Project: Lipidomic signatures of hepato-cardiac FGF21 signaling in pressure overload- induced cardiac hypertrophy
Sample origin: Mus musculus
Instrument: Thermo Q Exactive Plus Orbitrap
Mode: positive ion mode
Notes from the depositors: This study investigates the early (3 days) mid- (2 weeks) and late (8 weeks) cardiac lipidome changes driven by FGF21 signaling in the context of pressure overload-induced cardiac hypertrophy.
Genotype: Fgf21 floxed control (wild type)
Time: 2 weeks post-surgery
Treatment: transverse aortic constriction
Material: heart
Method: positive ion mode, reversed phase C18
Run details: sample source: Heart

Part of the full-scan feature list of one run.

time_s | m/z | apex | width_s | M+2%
1027 | 908.8644 | 1.7e6 | 4 | -
1027 | 976.9275 | 1.2e6 | 4 | -
1027 | 1018.9735 | 7.8e5 | 4 | -
1027 | 950.9120 | 5.9e5 | 4 | -
1027 | 992.9583 | 3.5e5 | 5 | -
1027 | 834.8274 | 2.5e5 | 5 | -
1028 | 1028.9588 | 1.5e6 | 8 | -
1028 | 1071.0052 | 9.7e5 | 8 | 28
1028 | 1056.9893 | 9.7e5 | 10 | -
1028 | 991.8668 | 3.3e5 | 6 | -
1028 | 994.9140 | 2.4e5 | 8 | -
1029 | 886.8589 | 7.7e4 | 3 | -
1030 | 860.8436 | 1.2e5 | 5 | -
1031 | 1068.9907 | 8.1e4 | 4 | -
1032 | 1026.9428 | 1.6e5 | 4 | -
1033 | 974.9118 | 9.4e5 | 6 | -
1033 | 960.9329 | 2.8e5 | 6 | -
1033 | 1127.0627 | 2.0e5 | 3 | -
1033 | 645.6184 | 1.7e5 | 4 | -
1033 | 1002.9790 | 1.4e5 | 5 | -
1034 | 918.8856 | 7.0e5 | 6 | 22
1034 | 944.9012 | 6.9e5 | 5 | 26
1034 | 948.8961 | 6.7e5 | 4 | -
1034 | 1000.9274 | 6.6e5 | 7 | -
1034 | 970.9167 | 4.4e5 | 4 | 24
1034 | 619.6030 | 3.2e5 | 5 | -
1034 | 922.8803 | 2.3e5 | 7 | -
1034 | 991.9467 | 2.1e5 | 5 | -
1034 | 1012.9642 | 1.7e5 | 4 | -
1034 | 1014.9780 | 1.7e5 | 4 | -
1034 | 1028.9946 | 1.6e5 | 5 | -
1034 | 979.8672 | 8.5e4 | 4 | -
1034 | 923.8413 | 7.5e4 | 5 | -
1035 | 892.8698 | 5.9e5 | 5 | -
1035 | 934.9172 | 3.0e5 | 5 | -
1035 | 986.9486 | 2.7e5 | 5 | -
1035 | 1065.9615 | 6.7e4 | 6 | -
1037 | 1086.0250 | 1.6e5 | 10 | -
1038 | 1040.9583 | 2.3e5 | 6 | -
1038 | 1083.0071 | 1.1e5 | 7 | -
1038 | 187.0613 | 6.7e4 | 90 | -
1039 | 1030.9748 | 7.4e5 | 6 | -
1039 | 1073.0213 | 4.5e5 | 6 | 27
1039 | 1059.0052 | 3.8e5 | 7 | -
1040 | 962.9115 | 1.5e6 | 5 | 25
1040 | 1014.9429 | 9.3e5 | 7 | -
1040 | 1004.9590 | 6.1e5 | 5 | 28
1040 | 936.8959 | 4.3e5 | 5 | -
1040 | 1056.9907 | 3.8e5 | 9 | -
1040 | 1047.0055 | 3.8e5 | 5 | -
1040 | 1099.0371 | 2.2e5 | 8 | 34
1040 | 1085.0214 | 2.2e5 | 12 | -
1040 | 978.9432 | 1.8e5 | 7 | -
1040 | 1020.9901 | 1.3e5 | 6 | -
1042 | 862.8590 | 2.8e5 | 5 | -
1045 | 1002.9430 | 3.5e5 | 6 | -
1046 | 946.9170 | 3.7e5 | 5 | -
1046 | 976.9275 | 2.8e5 | 3 | -
1046 | 988.9644 | 2.0e5 | 4 | -
1046 | 972.9327 | 1.9e5 | 6 | -
1046 | 1028.9588 | 1.8e5 | 6 | -
1046 | 1031.0105 | 9.5e4 | 4 | -
1047 | 920.9012 | 3.3e5 | 5 | -
1047 | 647.6341 | 1.7e5 | 4 | -
1047 | 962.9484 | 1.6e5 | 4 | -
1047 | 950.9119 | 1.4e5 | 6 | -
1047 | 1019.9773 | 1.1e5 | 5 | -
1047 | 1014.9802 | 9.2e4 | 4 | -
1049 | 1113.0529 | 7.0e4 | 6 | -
1050 | 1210.1783 | 6.7e4 | 4 | -
1051 | 1016.9588 | 5.6e5 | 6 | 26
1051 | 1059.0067 | 2.4e5 | 6 | -
1051 | 1101.0532 | 1.4e5 | 6 | -
1051 | 1087.0373 | 1.3e5 | 10 | -
1051 | 1068.9903 | 1.0e5 | 7 | -
1051 | 1236.1936 | 7.3e4 | 3 | -
1052 | 990.9431 | 4.9e5 | 4 | 27
1052 | 1042.9745 | 2.5e5 | 7 | -
1052 | 1032.9908 | 1.9e5 | 3 | -
1052 | 1075.0371 | 1.2e5 | 3 | -
1052 | 1085.0229 | 1.0e5 | 6 | -
1053 | 964.9276 | 1.8e5 | 4 | -
1053 | 1095.0060 | 1.5e5 | 4 | -
1054 | 890.8905 | 6.7e5 | 4 | -
1056 | 1030.9745 | 1.3e5 | 4 | -
1057 | 1056.9899 | 9.3e4 | 4 | -
1058 | 1004.9583 | 9.8e4 | 4 | -
1058 | 974.9477 | 9.4e4 | 5 | -
1059 | 1109.0213 | 1.5e5 | 4 | -
1060 | 1277.1660 | 3.1e5 | 3 | -
1061 | 1238.2088 | 8.6e4 | 4 | -
1061 | 676.6720 | 7.6e4 | 122 | -
1061 | 446.3110 | 3.2e5 | 188 | -
1061 | 786.7005 | 9.0e4 | 135 | -
1061 | 666.6874 | 8.9e4 | 142 | -
1061 | 779.5932 | 7.9e4 | 13 | -
1061 | 389.2726 | 7.8e4 | 136 | -
1061 | 419.2832 | 7.6e4 | 127 | -
1061 | 1290.1984 | 7.4e4 | 3 | -
1061 | 653.6753 | 6.9e4 | 80 | -
1062 | 1097.0208 | 3.2e5 | 4 | -
1062 | 1044.9889 | 3.2e5 | 4 | 31
1062 | 462.3058 | 2.7e5 | 221 | -
1062 | 1071.0051 | 2.0e5 | 6 | -
1062 | 272.2580 | 1.0e5 | 152 | -
1062 | 1139.0669 | 8.8e4 | 8 | -
1062 | 1087.0367 | 8.1e4 | 3 | -
1063 | 1018.9733 | 2.0e5 | 4 | -
1064 | 1123.0368 | 6.1e5 | 3 | 32
1064 | 1165.0847 | 2.4e5 | 3 | 39
1064 | 1193.1151 | 1.6e5 | 3 | -
1064 | 1173.0527 | 1.1e5 | 7 | -
1065 | 400.3055 | 8.2e4 | 140 | -
1066 | 1149.0531 | 9.0e4 | 6 | -
1067 | 1059.0057 | 8.4e4 | 3 | -
1068 | 1111.0373 | 2.3e5 | 3 | -
1068 | 1085.0213 | 1.2e5 | 3 | -
1068 | 1175.0665 | 7.7e4 | 7 | -
1069 | 722.5274 | 2.8e5 | 139 | -
1071 | 723.5307 | 1.5e5 | 162 | -
1073 | 1168.1032 | 2.2e5 | 3 | -
1073 | 500.3711 | 2.0e5 | 153 | -
1073 | 1073.0208 | 1.4e5 | 5 | -
1073 | 1141.0807 | 9.1e4 | 7 | -
1074 | 1125.0526 | 8.0e5 | 4 | -
1074 | 1099.0366 | 3.0e5 | 4 | 35
1074 | 1195.1295 | 2.3e5 | 4 | -
1074 | 1209.1464 | 1.8e5 | 5 | -
1074 | 1183.1292 | 8.5e4 | 7 | -
1075 | 1151.0679 | 5.3e5 | 4 | -
1077 | 1177.0834 | 7.5e4 | 4 | -
1079 | 1139.0682 | 2.4e5 | 4 | -
1079 | 1113.0524 | 1.3e5 | 4 | -
1079 | 408.2534 | 7.7e4 | 102 | -
1079 | 1291.1820 | 2.5e5 | 3 | -
1081 | 250.1435 | 7.2e4 | 127 | -
1083 | 1127.0684 | 3.5e5 | 5 | 32
1083 | 1101.0527 | 1.6e5 | 4 | -
1083 | 1223.1612 | 1.4e5 | 3 | -
1083 | 1237.1777 | 1.3e5 | 3 | -
1083 | 1169.1169 | 1.2e5 | 4 | -
1083 | 1211.1616 | 9.0e4 | 7 | -
1084 | 1153.0840 | 5.5e5 | 4 | 36
1084 | 1195.1319 | 2.0e5 | 4 | 67
1085 | 1179.0997 | 1.7e5 | 3 | -
1085 | 374.2168 | 8.6e4 | 137 | -
1086 | 1399.3127 | 2.3e5 | 3 | -
1088 | 1141.0836 | 1.3e5 | 4 | -
1088 | 1167.0996 | 1.2e5 | 4 | -
1092 | 1155.0995 | 2.4e5 | 5 | -
1093 | 1181.1150 | 2.3e5 | 4 | 42
1093 | 1129.0836 | 1.2e5 | 4 | -
1093 | 1225.1754 | 8.0e4 | 4 | -
1095 | 574.3950 | 6.7e4 | 99 | -
1097 | 1169.1151 | 7.5e4 | 3 | -
1101 | 1183.1312 | 1.4e5 | 4 | -
1102 | 1209.1465 | 1.0e5 | 3 | -
1102 | 187.1053 | 7.8e4 | 98 | -
1102 | 360.2747 | 7.7e4 | 136 | -
1102 | 402.3210 | 6.9e4 | 121 | -
1102 | 476.3582 | 7.6e4 | 120 | -
1103 | 612.5566 | 7.0e4 | 130 | -
1105 | 562.3948 | 6.9e4 | 82 | -
1107 | 474.3425 | 1.5e5 | 169 | -
1107 | 234.1487 | 8.0e4 | 127 | -
1108 | 736.5430 | 8.3e4 | 138 | -
1109 | 455.3876 | 7.3e4 | 81 | -
1109 | 362.2529 | 2.4e5 | 217 | -
1109 | 384.3468 | 7.2e4 | 124 | -
1109 | 500.3588 | 7.0e4 | 121 | -
1110 | 556.4422 | 1.1e5 | 143 | -
1110 | 486.3063 | 7.0e4 | 111 | -
1111 | 570.4578 | 1.6e5 | 170 | -
1111 | 534.3276 | 6.9e4 | 120 | -
1111 | 475.2886 | 6.7e4 | 121 | -
1112 | 616.4633 | 3.2e5 | 156 | -
1112 | 590.4263 | 1.5e5 | 169 | -
1113 | 372.3467 | 8.6e4 | 126 | -
1113 | 392.2275 | 6.7e4 | 122 | -
1115 | 490.3373 | 2.2e5 | 209 | -
1115 | 500.3221 | 8.2e4 | 129 | -
1115 | 658.5106 | 8.1e4 | 124 | -
1115 | 494.3324 | 6.7e4 | 53 | -
1115 | 487.3928 | 7.3e5 | 123 | -
1115 | 472.3270 | 1.3e5 | 153 | -
1115 | 235.1691 | 8.1e4 | 123 | -
1116 | 476.3216 | 2.5e5 | 227 | -
1116 | 432.3319 | 1.0e5 | 123 | -
1116 | 590.3902 | 7.4e4 | 117 | -
1116 | 260.1490 | 7.1e4 | 121 | -
1117 | 434.3109 | 2.1e5 | 208 | -
1117 | 502.3737 | 1.5e5 | 184 | -
1117 | 392.2870 | 9.6e4 | 134 | -
1117 | 418.2434 | 8.0e4 | 132 | -
1117 | 278.1748 | 7.5e4 | 127 | -
1117 | 705.5187 | 7.4e4 | 119 | -
1117 | 209.1172 | 7.0e4 | 112 | -
1118 | 529.4399 | 4.0e5 | 123 | -
1118 | 752.5654 | 3.2e5 | 155 | -
1118 | 516.3322 | 2.5e5 | 139 | -
1118 | 434.2746 | 1.6e5 | 166 | -
1118 | 488.3216 | 1.5e5 | 190 | -
1118 | 356.2429 | 1.4e5 | 169 | -
1118 | 227.1276 | 1.1e5 | 153 | -
1118 | 171.1014 | 7.5e4 | 118 | -
1119 | 764.5745 | 1.6e6 | 154 | -
1119 | 766.5809 | 2.3e5 | 155 | -
1119 | 460.3266 | 2.0e5 | 229 | -
1119 | 414.2847 | 1.1e5 | 154 | -
1119 | 479.3925 | 1.0e5 | 148 | -
1119 | 600.4685 | 9.1e4 | 137 | -
1119 | 522.3639 | 8.0e4 | 128 | -
1119 | 350.2532 | 7.0e4 | 120 | -
1120 | 408.2952 | 1.6e5 | 185 | -
1120 | 195.1015 | 6.7e4 | 118 | -
1120 | 515.4243 | 9.3e5 | 123 | -
1120 | 344.2426 | 2.3e5 | 211 | -
1120 | 458.3111 | 1.6e5 | 184 | -
1120 | 418.3160 | 9.7e4 | 138 | -
1120 | 792.5697 | 9.0e4 | 126 | -
1120 | 463.3095 | 6.7e4 | 103 | -
1121 | 376.2688 | 2.1e5 | 210 | -
1121 | 485.3878 | 1.2e5 | 136 | -
1121 | 160.0862 | 7.4e4 | 70 | -
1121 | 441.3718 | 7.4e4 | 76 | -
1122 | 534.3635 | 1.1e5 | 152 | -
1122 | 472.3563 | 1.0e5 | 66 | -
1122 | 560.3792 | 9.9e4 | 136 | -
1122 | 269.2472 | 7.0e4 | 123 | -
1123 | 530.4432 | 1.5e5 | 130 | -
1123 | 183.1015 | 1.3e5 | 180 | -
1123 | 516.3530 | 1.1e5 | 148 | -
1123 | 501.3995 | 8.8e4 | 112 | -
1123 | 378.2120 | 8.7e4 | 135 | -
1123 | 578.3899 | 8.4e4 | 120 | -
1123 | 431.3211 | 7.4e4 | 43 | -
1123 | 283.1539 | 6.7e4 | 114 | -
1124 | 478.3890 | 3.0e5 | 174 | -
1124 | 546.4002 | 1.8e5 | 180 | -
1124 | 748.5421 | 1.4e5 | 160 | -
1124 | 492.4046 | 1.4e5 | 148 | -
1124 | 512.4159 | 1.3e5 | 167 | -
1124 | 546.3637 | 1.1e5 | 145 | -
1124 | 504.3161 | 1.1e5 | 151 | -
1124 | 396.4561 | 9.2e4 | 138 | -
1124 | 506.3689 | 8.9e4 | 128 | -
1124 | 155.1065 | 8.7e4 | 131 | -
1124 | 422.3110 | 7.0e4 | 101 | -
1125 | 501.4084 | 1.1e6 | 124 | -
1125 | 528.4108 | 3.8e5 | 188 | -
1125 | 244.1905 | 8.6e4 | 137 | -
1125 | 308.1853 | 7.6e4 | 123 | -
1125 | 253.1432 | 6.9e4 | 123 | -
1125 | 506.4203 | 6.8e4 | 83 | -
1125 | 647.4588 | 2.1e5 | 167 | -
1125 | 518.3689 | 1.2e5 | 166 | -
1125 | 165.0909 | 9.3e4 | 137 | -
1125 | 661.4928 | 8.9e4 | 130 | -
1125 | 476.2854 | 7.9e4 | 131 | -
1126 | 502.3369 | 1.6e5 | 182 | -
1126 | 488.3580 | 1.3e5 | 166 | -
1126 | 548.3794 | 1.2e5 | 152 | -
1126 | 372.3105 | 8.9e4 | 135 | -
1127 | 572.4370 | 3.7e5 | 174 | -
1127 | 486.3554 | 3.3e5 | 186 | -
1127 | 252.2279 | 2.7e5 | 124 | -
1127 | 488.3959 | 2.7e5 | 131 | -
1127 | 448.3266 | 1.7e5 | 152 | -
1127 | 266.2435 | 1.4e5 | 116 | -
1127 | 450.3575 | 1.1e5 | 135 | -
1127 | 543.4556 | 1.1e5 | 80 | -
1127 | 458.3408 | 8.6e4 | 62 | -
1127 | 446.3476 | 8.4e4 | 113 | -
1127 | 433.2988 | 8.0e4 | 133 | -
1127 | 177.1273 | 7.9e4 | 116 | -
1127 | 665.4602 | 7.1e4 | 127 | -
1127 | 429.3254 | 6.8e4 | 14 | -
1128 | 315.2310 | 1.8e5 | 120 | -
1128 | 444.2953 | 1.8e5 | 220 | -
1128 | 374.2896 | 9.1e4 | 141 | -
1128 | 416.2147 | 8.9e4 | 128 | -
1128 | 462.3423 | 8.9e4 | 135 | -
1128 | 167.1066 | 8.4e4 | 140 | -
1128 | 779.5933 | 6.9e4 | 66 | -
1128 | 442.2799 | 6.8e4 | 110 | -
1129 | 765.5778 | 8.5e5 | 154 | -
1129 | 440.3579 | 3.6e5 | 312 | -
1129 | 473.3771 | 3.3e5 | 105 | -
1129 | 516.4275 | 3.0e5 | 123 | -
1129 | 660.4895 | 2.5e5 | 194 | -
1129 | 430.3161 | 1.8e5 | 153 | -
1129 | 506.3324 | 1.5e5 | 219 | -
1129 | 614.4842 | 1.3e5 | 153 | -
1129 | 346.2583 | 9.8e4 | 153 | -
1129 | 517.3356 | 8.5e4 | 122 | -
1129 | 699.5958 | 7.5e4 | 57 | -
1129 | 512.5040 | 7.2e4 | 119 | -
1130 | 211.1934 | 1.3e6 | 125 | -
1130 | 338.3410 | 4.3e5 | 100 | -
1130 | 484.3843 | 3.7e5 | 189 | -
1130 | 222.1487 | 1.7e5 | 180 | -
1130 | 168.1018 | 1.5e5 | 163 | -
1130 | 329.2473 | 1.4e5 | 108 | -
1130 | 459.3614 | 9.0e4 | 79 | -
1130 | 442.3162 | 8.7e4 | 138 | -
1130 | 388.3054 | 8.1e4 | 134 | -
1130 | 466.4102 | 8.0e4 | 122 | -
1130 | 197.1172 | 7.8e4 | 126 | -
1130 | 604.4059 | 7.6e4 | 109 | -
1130 | 227.2004 | 7.2e4 | 125 | -
1131 | 225.2090 | 1.4e6 | 124 | -
1131 | 404.2639 | 3.2e5 | 212 | -
1131 | 478.3010 | 1.1e5 | 152 | -
1131 | 193.1223 | 1.0e5 | 136 | -
1131 | 562.3587 | 9.1e4 | 133 | -
1131 | 348.2011 | 7.7e4 | 137 | -
1132 | 227.2060 | 4.8e5 | 125 | -
1132 | 238.2123 | 2.5e5 | 127 | -
1132 | 390.2845 | 2.3e5 | 206 | -
1132 | 416.3003 | 2.1e5 | 208 | -
1132 | 195.1379 | 1.1e5 | 156 | -
1132 | 219.1378 | 8.2e4 | 132 | -
1132 | 336.2005 | 7.8e4 | 130 | -
1132 | 516.3169 | 6.8e4 | 29 | -
1133 | 239.2246 | 5.7e5 | 125 | 34
1133 | 226.1799 | 2.0e5 | 180 | -
1133 | 372.2739 | 1.7e5 | 190 | -
1133 | 370.2583 | 1.3e5 | 156 | -
1133 | 290.1594 | 1.3e5 | 181 | -
1133 | 445.1198 | 1.1e5 | 11 | -
1133 | 181.1222 | 9.0e4 | 138 | -
1133 | 237.1483 | 8.5e4 | 129 | -
1133 | 564.3743 | 8.3e4 | 134 | -
1133 | 422.3837 | 7.6e4 | 133 | -
1133 | 544.3848 | 7.2e4 | 119 | -
1133 | 490.3738 | 7.0e4 | 97 | -
1133 | 416.3368 | 6.8e4 | 112 | -
1133 | 213.1904 | 4.7e5 | 125 | -
1133 | 402.2847 | 3.1e5 | 210 | -
1133 | 448.2902 | 2.3e5 | 235 | -
1133 | 504.3530 | 1.8e5 | 185 | -
1133 | 404.3003 | 1.4e5 | 153 | -
1133 | 384.2742 | 1.1e5 | 154 | -
1133 | 532.3483 | 1.1e5 | 152 | -
1133 | 540.4473 | 1.1e5 | 151 | -
1133 | 263.0812 | 1.0e5 | 39 | -
1133 | 576.3744 | 9.5e4 | 144 | -
1133 | 371.1008 | 8.0e4 | 10 | -
1133 | 400.3419 | 7.1e4 | 122 | -
1134 | 386.2534 | 1.5e5 | 170 | -
1134 | 678.4789 | 9.2e4 | 124 | -
1134 | 447.3145 | 8.3e4 | 114 | -
1134 | 548.3429 | 8.1e4 | 111 | -
1135 | 226.2124 | 1.9e5 | 111 | -
1136 | 704.5155 | 1.9e5 | 186 | -
1136 | 245.1646 | 9.4e4 | 138 | -
1136 | 329.1049 | 7.9e4 | 28 | -
1137 | 167.1178 | 3.2e5 | 160 | -
1137 | 286.3100 | 2.7e5 | 217 | -
1137 | 258.2788 | 2.2e5 | 223 | -
1137 | 346.3464 | 1.2e5 | 147 | -
1137 | 185.1648 | 1.1e5 | 74 | -
1137 | 195.1855 | 1.0e5 | 144 | -
1137 | 182.1903 | 9.4e4 | 141 | -
1137 | 169.1334 | 9.2e4 | 143 | -
1137 | 157.1698 | 8.7e4 | 52 | -
1137 | 187.1440 | 8.3e4 | 137 | -
1137 | 280.2380 | 7.6e4 | 36 | -
1138 | 346.3099 | 9.4e5 | 5 | -
1138 | 486.5031 | 7.7e5 | 8 | -
1138 | 473.2645 | 5.8e5 | 4 | -
1138 | 458.4718 | 5.4e5 | 6 | -
1138 | 374.3412 | 4.2e5 | 5 | -
1138 | 348.3256 | 3.7e5 | 5 | -
1138 | 242.2838 | 3.0e5 | 215 | -
1138 | 230.2475 | 2.7e5 | 230 | -
1138 | 298.3465 | 2.3e5 | 5 | -
1138 | 326.3783 | 2.2e5 | 5 | -
1138 | 270.3151 | 1.9e5 | 229 | -
1138 | 550.6286 | 1.5e5 | 172 | -
1138 | 376.3569 | 1.4e5 | 7 | -
1138 | 343.2950 | 1.3e5 | 5 | -
1138 | 298.2220 | 8.1e4 | 115 | -
1138 | 243.0191 | 7.9e4 | 10 | -
1138 | 276.2683 | 7.7e4 | 5 | -
1138 | 402.3575 | 6.9e4 | 4 | -
1139 | 514.5348 | 8.2e5 | 46 | -
1139 | 284.3308 | 3.4e5 | 5 | -
1139 | 542.5661 | 2.8e5 | 17 | -
1139 | 176.1393 | 2.7e5 | 4 | -
1139 | 228.1048 | 2.6e5 | 73 | -
1139 | 180.1018 | 2.5e5 | 10 | -
1139 | 176.1281 | 2.4e5 | 30 | -
1139 | 228.2684 | 2.2e5 | 5 | -
1139 | 251.1963 | 1.5e5 | 5 | -
1139 | 256.2995 | 1.5e5 | 7 | -
1139 | 312.3620 | 9.8e4 | 9 | -
1139 | 342.2479 | 8.1e4 | 7 | -
1139 | 251.2326 | 7.3e4 | 5 | -
1139 | 400.3783 | 6.9e4 | 135 | -
